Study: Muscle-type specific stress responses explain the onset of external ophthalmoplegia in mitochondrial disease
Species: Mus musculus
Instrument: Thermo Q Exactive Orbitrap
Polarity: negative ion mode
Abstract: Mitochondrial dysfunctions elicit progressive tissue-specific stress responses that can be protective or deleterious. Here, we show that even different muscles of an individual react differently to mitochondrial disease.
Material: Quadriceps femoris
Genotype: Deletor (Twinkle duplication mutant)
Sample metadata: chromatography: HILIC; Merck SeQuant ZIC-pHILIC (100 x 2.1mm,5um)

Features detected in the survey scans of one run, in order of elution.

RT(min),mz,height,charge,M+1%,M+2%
4.60,122.968,3.6e6,-,-,-
4.60,266.089,8.2e5,-,-,-
4.60,350.072,3.8e5,-,-,-
4.62,61.999,4.1e5,-,-,-
4.64,60.998,1.6e6,-,-,-
4.66,88.041,8.4e5,-,-,-
4.66,166.954,2.9e5,-,-,-
4.68,107.061,6.1e5,-,-,-
4.70,59.014,3.2e6,-,-,-
4.70,215.129,6.6e5,-,-,-
4.70,117.020,2.8e5,-,-,-
4.76,103.015,3.3e5,-,-,-
4.76,114.056,2.4e5,-,-,-
4.78,59.025,4.0e5,-,-,-
4.80,103.041,2.6e6,-,-,-
4.82,166.018,6.6e5,-,-,-
4.82,85.030,3.6e5,-,-,-
4.82,135.971,3.3e5,-,-,-
4.84,91.041,4.4e5,-,-,-
4.87,347.886,3.7e5,-,-,-
4.89,87.046,2.7e5,-,-,-
4.91,94.981,7.6e5,-,-,-
4.95,74.025,2.3e5,-,-,-
4.97,62.013,4.8e5,-,-,-
4.97,100.002,2.3e5,-,-,-
5.03,122.968,3.2e6,-,-,-
5.09,160.062,8.7e5,-,-,-
5.11,61.005,4.3e6,-,-,-
5.11,89.022,3.1e6,-,-,-
5.11,89.002,2.3e6,-,-,-
5.11,289.141,1.0e6,-,-,-
5.11,61.012,6.8e5,-,-,-
5.13,196.029,6.4e5,-,-,-
5.15,112.052,8.0e6,1,5,-
5.15,61.006,7.9e6,-,-,-
5.15,60.011,6.7e5,-,-,-
5.19,115.040,4.1e5,-,-,-
5.19,168.067,3.9e5,-,-,-
5.20,182.054,3.0e5,-,-,-
5.24,61.005,6.6e6,-,-,-
5.26,60.980,7.8e6,-,-,-
5.28,89.022,6.8e6,-,-,-
5.28,181.051,2.0e6,-,-,-
5.30,116.072,3.1e5,-,-,-
5.32,61.006,7.5e6,-,-,-
5.34,237.125,3.1e5,-,-,-
5.36,61.006,2.9e6,-,-,-
5.38,248.054,4.6e5,-,-,-
5.44,186.046,5.9e6,-,-,-
5.44,129.056,5.5e5,-,-,-
5.44,204.064,3.3e5,-,-,-
5.46,135.066,4.9e6,-,-,-
5.46,178.018,5.4e5,-,-,-
5.46,115.021,3.4e5,-,-,-
5.48,60.980,5.8e6,-,-,-
5.48,89.002,5.4e6,-,-,-
5.48,85.030,6.6e5,-,-,-
5.48,173.007,2.7e5,-,-,-
5.52,90.027,8.6e5,-,-,-
5.53,87.009,1.6e6,-,-,-
5.53,408.142,3.9e5,-,-,-
5.53,59.997,2.4e5,-,-,-
5.55,89.003,6.4e6,-,-,-
5.55,89.015,1.5e6,-,-,-
5.55,89.014,8.8e5,-,-,-
5.55,89.037,8.7e5,-,-,-
5.57,243.062,4.3e6,-,-,-
5.57,265.044,2.2e6,-,-,-
5.57,305.037,1.2e6,-,-,-
5.57,333.094,8.8e5,-,-,-
5.57,201.038,8.0e5,-,-,-
5.59,100.986,7.6e6,-,-,-
5.59,89.002,7.3e6,-,-,-
5.59,111.020,5.9e6,-,-,-
5.59,89.033,1.9e6,-,-,-
5.59,129.017,1.7e6,-,-,-
5.59,157.048,8.3e5,-,-,-
5.59,327.045,7.4e5,-,-,-
5.61,225.098,2.5e6,-,-,-
5.61,80.012,2.4e6,-,-,-
5.61,89.030,1.9e6,-,-,-
5.61,87.045,1.3e6,-,-,-
5.61,306.058,5.9e5,-,-,-
5.61,227.202,3.9e5,-,-,-
5.63,61.006,7.4e6,-,-,-
5.63,89.115,9.3e5,-,-,-
5.63,244.066,5.0e5,-,-,-
5.63,256.236,4.4e5,-,-,-
5.65,187.049,6.7e5,-,-,-
5.67,71.014,2.3e6,-,-,-
5.67,233.084,8.1e5,-,-,-
5.67,129.020,7.5e5,-,-,-
5.67,72.993,7.1e5,-,-,-
5.67,80.965,3.4e5,-,-,-
5.69,179.056,2.8e6,-,-,-
5.69,136.070,1.4e6,-,-,-
5.69,189.058,1.2e6,-,-,-
5.69,221.013,6.4e5,-,-,-
5.75,87.009,2.3e6,-,-,-
5.75,188.046,1.7e6,-,-,-
